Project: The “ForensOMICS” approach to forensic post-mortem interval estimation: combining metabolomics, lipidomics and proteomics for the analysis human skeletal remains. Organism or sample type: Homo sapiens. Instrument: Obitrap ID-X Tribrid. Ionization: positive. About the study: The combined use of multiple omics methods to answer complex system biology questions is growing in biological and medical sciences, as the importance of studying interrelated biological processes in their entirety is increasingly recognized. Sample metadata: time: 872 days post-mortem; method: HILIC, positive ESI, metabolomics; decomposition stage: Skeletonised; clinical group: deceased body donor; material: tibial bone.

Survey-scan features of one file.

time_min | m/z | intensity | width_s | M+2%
7.07 | 144.0762 | 8.6e4 | 5 | -
7.07 | 425.3099 | 7.3e4 | 3 | -
7.07 | 588.7216 | 7.1e4 | 3 | -
7.07 | 451.7889 | 5.6e4 | 10 | -
7.07 | 496.8139 | 5.5e4 | 13 | -
7.07 | 146.1000 | 5.1e4 | 3 | -
7.07 | 175.0959 | 4.5e4 | 5 | -
7.07 | 145.9539 | 4.2e4 | 11 | -
7.07 | 204.9662 | 4.0e4 | 22 | -
7.07 | 451.8136 | 3.8e4 | 13 | -
7.08 | 352.1472 | 4.2e4 | 7 | -
7.09 | 141.9581 | 1.1e5 | 6 | -
7.09 | 408.7873 | 6.8e4 | 5 | -
7.09 | 331.1684 | 6.5e4 | 5 | -
7.09 | 182.9845 | 5.8e4 | 6 | -
7.09 | 377.3157 | 4.0e4 | 2 | -
7.13 | 299.8885 | 5.2e4 | 5 | -
7.13 | 217.1540 | 5.2e4 | 4 | -
7.13 | 729.5899 | 4.7e4 | 10 | -
7.13 | 147.1123 | 4.6e4 | 11 | -
7.13 | 454.7860 | 4.2e4 | 31 | -
7.13 | 424.3625 | 4.0e4 | 4 | -
7.13 | 236.9379 | 3.9e4 | 30 | -
7.13 | 295.1643 | 3.8e4 | 3 | -
7.14 | 125.9858 | 6.6e4 | 11 | -
7.14 | 468.8149 | 4.6e4 | 13 | -
7.14 | 510.8253 | 4.5e4 | 14 | -
7.14 | 186.9556 | 4.2e4 | 7 | -
7.15 | 190.0493 | 5.1e5 | 5 | -
7.15 | 301.8874 | 8.0e4 | 10 | -
7.17 | 184.9849 | 2.3e5 | 33 | -
7.17 | 306.8911 | 1.2e5 | 12 | -
7.17 | 638.6981 | 6.4e4 | 15 | -
7.17 | 280.8668 | 6.4e4 | 12 | -
7.17 | 308.8865 | 5.8e4 | 11 | -
7.17 | 680.8029 | 4.6e4 | 9 | -
7.20 | 573.2976 | 3.8e4 | 2 | -
7.21 | 611.3858 | 7.9e4 | 2 | -
7.21 | 173.4584 | 7.1e4 | 7 | -
7.21 | 369.1765 | 3.8e4 | 9 | -
7.22 | 245.1850 | 5.4e4 | 5 | -
7.23 | 126.0544 | 3.0e5 | 9 | -
7.23 | 113.0704 | 8.5e4 | 5 | -
7.23 | 425.2138 | 4.1e4 | 5 | -
7.28 | 363.2998 | 7.7e4 | 5 | -
7.29 | 181.0250 | 7.5e4 | 3 | -
7.29 | 145.1330 | 7.0e4 | 5 | -
7.30 | 118.0857 | 2.7e5 | 27 | -
7.30 | 173.1390 | 1.6e5 | 4 | -
7.30 | 330.1648 | 1.5e5 | 5 | -
7.30 | 160.1326 | 6.8e4 | 4 | -
7.30 | 697.4384 | 5.4e4 | 10 | -
7.30 | 312.1543 | 5.4e4 | 6 | -
7.30 | 224.1272 | 5.1e4 | 5 | -
7.30 | 735.2944 | 5.1e4 | 5 | -
7.30 | 349.1826 | 5.0e4 | 5 | -
7.30 | 724.5155 | 4.8e4 | 4 | -
7.30 | 629.4690 | 4.1e4 | 21 | -
7.30 | 695.5084 | 4.0e4 | 17 | -
7.30 | 270.1075 | 3.8e4 | 6 | -
7.32 | 173.4605 | 3.8e5 | 4 | -
7.32 | 587.7369 | 9.7e4 | 2 | -
7.32 | 607.4276 | 8.4e4 | 3 | -
7.32 | 412.7825 | 5.8e4 | 4 | -
7.32 | 568.7150 | 5.3e4 | 3 | -
7.32 | 230.1742 | 4.2e4 | 7 | -
7.32 | 304.8849 | 3.8e4 | 6 | -
7.36 | 572.2309 | 2.8e5 | 3 | -
7.36 | 594.2130 | 9.5e4 | 3 | -
7.36 | 708.4423 | 6.1e4 | 3 | -
7.36 | 603.1603 | 5.5e4 | 5 | -
7.36 | 671.0877 | 5.3e4 | 3 | -
7.36 | 719.4501 | 4.9e4 | 7 | -
7.36 | 159.1486 | 4.3e4 | 3 | -
7.36 | 612.7592 | 3.8e4 | 9 | -
7.37 | 141.0765 | 2.0e5 | 3 | -
7.37 | 595.3070 | 1.7e5 | 3 | -
7.37 | 117.1381 | 9.7e4 | 46 | -
7.37 | 721.5045 | 6.8e4 | 3 | -
7.37 | 656.5279 | 6.4e4 | 14 | -
7.37 | 567.6940 | 5.9e4 | 10 | -
7.37 | 688.4332 | 5.8e4 | 3 | -
7.37 | 464.2985 | 5.7e4 | 5 | -
7.37 | 548.3631 | 5.6e4 | 4 | -
7.37 | 708.5095 | 5.5e4 | 20 | -
7.37 | 673.4946 | 4.8e4 | 5 | -
7.37 | 506.3913 | 4.5e4 | 4 | -
7.37 | 115.0862 | 4.5e4 | 5 | -
7.37 | 740.0365 | 4.5e4 | 3 | -
7.37 | 607.4561 | 4.4e4 | 16 | -
7.37 | 511.8277 | 4.2e4 | 10 | -
7.37 | 651.4821 | 4.1e4 | 4 | -
7.37 | 622.4389 | 3.9e4 | 6 | -
7.37 | 717.5214 | 3.8e4 | 7 | -
7.38 | 173.1027 | 4.8e4 | 5 | -
7.39 | 173.4586 | 1.0e5 | 5 | -
7.40 | 329.1485 | 2.5e5 | 5 | -
7.42 | 146.1170 | 7.6e4 | 8 | -
7.44 | 129.1018 | 7.2e4 | 5 | -
7.45 | 158.1170 | 4.6e4 | 9 | -
7.45 | 214.2522 | 3.8e4 | 25 | -
7.48 | 145.1330 | 1.4e5 | 5 | -
7.48 | 687.6380 | 5.7e4 | 8 | -
7.49 | 199.1070 | 3.2e5 | 5 | -
7.50 | 307.9692 | 6.2e4 | 6 | -
7.51 | 142.0622 | 1.4e5 | 5 | -
7.51 | 582.2906 | 1.2e5 | 3 | -
7.51 | 372.2588 | 1.2e5 | 8 | -
7.51 | 416.2847 | 1.1e5 | 8 | -
7.51 | 857.5969 | 1.0e5 | 9 | -
7.51 | 328.2320 | 1.0e5 | 9 | -
7.51 | 284.2058 | 7.0e4 | 12 | -
7.51 | 176.1275 | 6.9e4 | 4 | -
7.51 | 460.3108 | 6.6e4 | 12 | -
7.51 | 393.2092 | 6.0e4 | 6 | -
7.51 | 349.1826 | 5.5e4 | 11 | -
7.51 | 749.0356 | 5.2e4 | 10 | -
7.51 | 842.0237 | 4.9e4 | 4 | -
7.51 | 673.9971 | 4.7e4 | 5 | -
7.51 | 437.2349 | 4.4e4 | 3 | -
7.51 | 180.1012 | 4.3e4 | 7 | -
7.51 | 625.7270 | 4.3e4 | 12 | -
7.51 | 690.9937 | 4.2e4 | 6 | -
7.51 | 519.0409 | 4.2e4 | 6 | -
7.51 | 776.4850 | 4.1e4 | 11 | -
7.51 | 163.0472 | 4.1e4 | 5 | -
7.51 | 481.2608 | 4.1e4 | 7 | -
7.51 | 622.3944 | 4.0e4 | 5 | -
7.51 | 864.0351 | 3.9e4 | 3 | -
7.51 | 614.4823 | 3.8e4 | 5 | -
7.52 | 159.1234 | 2.4e5 | 4 | -
7.52 | 240.1797 | 5.0e4 | 25 | -
7.52 | 200.1386 | 4.1e4 | 4 | -
7.53 | 504.3368 | 5.9e4 | 11 | -
7.53 | 464.6327 | 5.5e4 | 5 | -
7.53 | 124.0518 | 5.3e4 | 5 | -
7.53 | 464.4299 | 4.4e4 | 7 | -
7.54 | 215.1381 | 4.2e5 | 5 | -
7.54 | 123.0588 | 1.3e5 | 3 | -
7.54 | 142.0716 | 4.9e4 | 4 | -
7.54 | 269.2102 | 4.3e4 | 17 | -
7.54 | 680.4768 | 4.2e4 | 4 | -
7.55 | 173.4596 | 2.8e5 | 4 | -
7.55 | 414.3203 | 4.6e4 | 4 | -
7.56 | 905.6936 | 4.6e4 | 23 | -
7.56 | 458.2273 | 4.5e4 | 5 | -
7.57 | 130.1585 | 5.1e5 | 2 | -
7.57 | 523.6678 | 4.7e4 | 6 | -
7.57 | 585.4429 | 3.9e4 | 11 | -
7.58 | 758.3691 | 7.0e4 | 5 | -
7.58 | 132.1014 | 4.9e4 | 6 | -
7.59 | 735.2938 | 1.4e5 | 4 | -
7.59 | 142.0857 | 4.2e4 | 7 | -
7.60 | 766.2230 | 5.4e4 | 5 | -
7.63 | 164.1275 | 1.3e5 | 4 | -
7.64 | 152.0562 | 1.0e5 | 5 | -
7.64 | 509.3332 | 6.5e4 | 3 | -
7.64 | 580.4279 | 5.4e4 | 3 | -
7.66 | 128.1065 | 5.3e4 | 5 | -
7.68 | 115.0861 | 6.8e4 | 5 | -
7.69 | 248.1484 | 4.7e4 | 5 | -
7.71 | 130.1586 | 4.9e5 | 8 | -
7.71 | 384.1874 | 4.0e5 | 4 | -
7.71 | 313.1497 | 3.6e5 | 5 | -
7.71 | 429.2447 | 1.1e5 | 5 | -
7.71 | 335.1315 | 1.0e5 | 6 | -
7.71 | 185.1278 | 5.8e4 | 5 | -
7.71 | 256.1758 | 3.9e4 | 5 | -
7.72 | 406.1691 | 1.3e5 | 6 | -
7.72 | 358.2076 | 1.1e5 | 5 | -
7.72 | 367.1608 | 6.2e4 | 5 | -
7.73 | 371.2034 | 1.1e5 | 5 | -
7.74 | 160.1327 | 4.6e5 | 4 | -
7.74 | 595.3069 | 2.7e5 | 4 | -
7.74 | 166.0857 | 1.1e5 | 5 | -
7.74 | 603.1607 | 1.1e5 | 5 | -
7.74 | 901.6222 | 4.3e4 | 16 | -
7.74 | 442.2401 | 4.3e4 | 5 | -
7.75 | 572.2309 | 3.9e5 | 5 | 6
7.75 | 594.2128 | 9.3e4 | 5 | -
7.75 | 475.2179 | 4.2e4 | 5 | -
7.76 | 126.0545 | 2.3e5 | 8 | -
7.77 | 101.0592 | 2.2e5 | 2 | -
7.77 | 173.4583 | 7.3e4 | 2 | -
7.77 | 667.3280 | 7.1e4 | 4 | -
7.78 | 139.9874 | 1.4e5 | 22 | -
7.78 | 173.4619 | 1.4e5 | 2 | -
7.78 | 186.9803 | 1.3e5 | 14 | -
7.78 | 143.9585 | 1.0e5 | 14 | -
7.78 | 284.9895 | 8.7e4 | 6 | -
7.78 | 161.9690 | 6.4e4 | 21 | -
7.78 | 333.9295 | 5.1e4 | 3 | -
7.78 | 214.2522 | 4.6e4 | 12 | -
7.78 | 483.8754 | 4.5e4 | 5 | -
7.78 | 379.9356 | 4.1e4 | 5 | -
7.78 | 145.9539 | 3.9e4 | 7 | -
7.79 | 217.0024 | 1.3e5 | 5 | -
7.79 | 180.1012 | 5.7e4 | 6 | -
7.79 | 235.0128 | 3.9e4 | 5 | -
7.79 | 350.1426 | 3.8e4 | 4 | -
